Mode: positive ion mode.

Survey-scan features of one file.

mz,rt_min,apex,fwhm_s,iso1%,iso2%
447.323,16.56,3.4e2,4,-,-
701.565,16.56,2.2e2,6,-,-
705.523,16.56,1.4e2,8,-,-
661.501,16.57,1.4e2,6,-,-
661.510,16.57,1.5e2,4,39,-
564.540,16.57,1.4e2,10,-,-
468.397,16.57,1.4e2,6,-,-
357.265,16.58,1.2e2,21,-,-
656.539,16.59,4.9e2,7,44,-
410.360,16.60,1.5e2,9,-,-
612.512,16.61,4.3e2,7,45,46
658.525,16.61,1.9e2,37,-,-
617.471,16.62,1.5e2,3,-,-
568.483,16.63,3.7e2,7,-,-
570.467,16.63,2.0e2,33,-,-
447.340,16.63,1.5e2,3,-,-
578.553,16.63,1.4e2,5,-,-
440.359,16.64,2.1e2,4,-,-
526.438,16.64,1.9e2,19,-,-
573.449,16.64,1.7e2,5,-,-
524.466,16.65,3.1e2,3,-,-
489.382,16.65,1.4e2,4,-,-
590.561,16.65,1.3e2,3,-,-
438.388,16.65,1.2e2,18,-,-
485.387,16.66,2.1e2,29,-,-
538.495,16.66,1.9e2,3,-,-
580.575,16.66,1.5e2,27,-,-
600.506,16.66,1.4e2,5,-,-
529.421,16.67,2.3e2,11,-,-
494.454,16.67,1.3e2,28,-,-
480.431,16.68,1.8e2,13,-,-
436.387,16.68,1.2e2,8,-,-
391.282,16.69,1.7e3,5,36,-
413.268,16.69,6.2e2,4,-,-
803.552,16.69,3.6e2,3,50,-
279.161,16.69,2.6e2,4,-,-
414.277,16.69,1.9e2,4,-,-
441.363,16.69,1.7e2,7,33,-
167.036,16.69,1.6e2,4,-,-
606.598,16.69,1.3e2,5,-,-
542.437,16.69,1.2e2,18,-,-
149.023,16.70,4.5e2,4,-,-
429.247,16.70,1.3e2,4,-,-
612.523,16.71,1.5e2,14,-,-
590.560,16.71,1.4e2,10,-,-
572.463,16.72,1.6e2,4,-,-
401.289,16.72,1.5e2,41,-,-
371.314,16.73,3.3e2,4,26,-
393.301,16.73,2.8e2,4,-,-
538.516,16.73,1.5e2,4,-,-
454.380,16.73,1.4e2,3,-,-
656.551,16.74,1.5e2,7,-,-
608.610,16.76,1.2e2,5,-,-
401.292,16.77,1.5e2,4,-,-
454.386,16.78,1.5e2,2,-,-
624.209,16.79,2.4e2,5,-,-
625.208,16.79,1.7e2,7,-,-
624.203,16.79,2.3e2,8,-,-
445.326,16.79,1.5e2,44,-,-
626.206,16.79,1.3e2,9,60,-
610.188,16.80,1.4e3,8,60,44
592.577,16.80,1.5e2,42,-,-
498.406,16.82,1.3e2,19,-,-
524.486,16.83,1.7e2,6,-,-
590.556,16.83,1.3e2,4,-,-
570.473,16.84,1.6e2,4,-,-
573.466,16.84,1.4e2,12,-,-
538.516,16.85,1.5e2,5,-,-
574.515,16.85,1.3e2,6,-,-
615.508,16.87,1.4e2,6,-,-
618.595,16.87,1.3e2,16,-,-
614.501,16.88,2.0e2,28,60,-
606.591,16.88,1.5e2,66,-,-
482.415,16.90,1.7e2,6,-,-
454.379,16.90,1.5e2,14,-,-
620.608,16.90,1.3e2,5,-,-
536.504,16.91,1.3e2,5,-,-
538.525,16.91,1.2e2,6,-,-
590.563,16.92,1.2e2,7,-,-
700.588,16.92,1.2e2,7,-,-
604.567,16.95,1.6e2,12,-,-
553.503,16.95,1.3e2,5,-,-
517.426,16.95,1.2e2,6,-,-
536.167,16.96,1.3e3,5,51,39
542.441,16.99,1.2e2,12,-,-
702.220,17.03,1.8e2,4,72,64
542.447,17.03,1.4e2,4,-,-
606.588,17.04,1.8e2,18,-,-
321.315,17.05,1.6e2,4,-,-
580.575,17.05,1.5e2,15,-,-
536.513,17.05,1.5e2,10,-,-
560.506,17.05,1.5e2,38,-,-
634.621,17.05,1.3e2,5,-,-
338.325,17.06,2.4e3,3,-,-
339.343,17.06,1.3e3,4,-,-
675.679,17.06,7.5e2,3,56,-
228.197,17.06,2.1e2,5,-,-
658.523,17.06,2.0e2,24,-,-
512.421,17.06,1.5e2,14,-,-
588.538,17.06,1.4e2,5,-,-
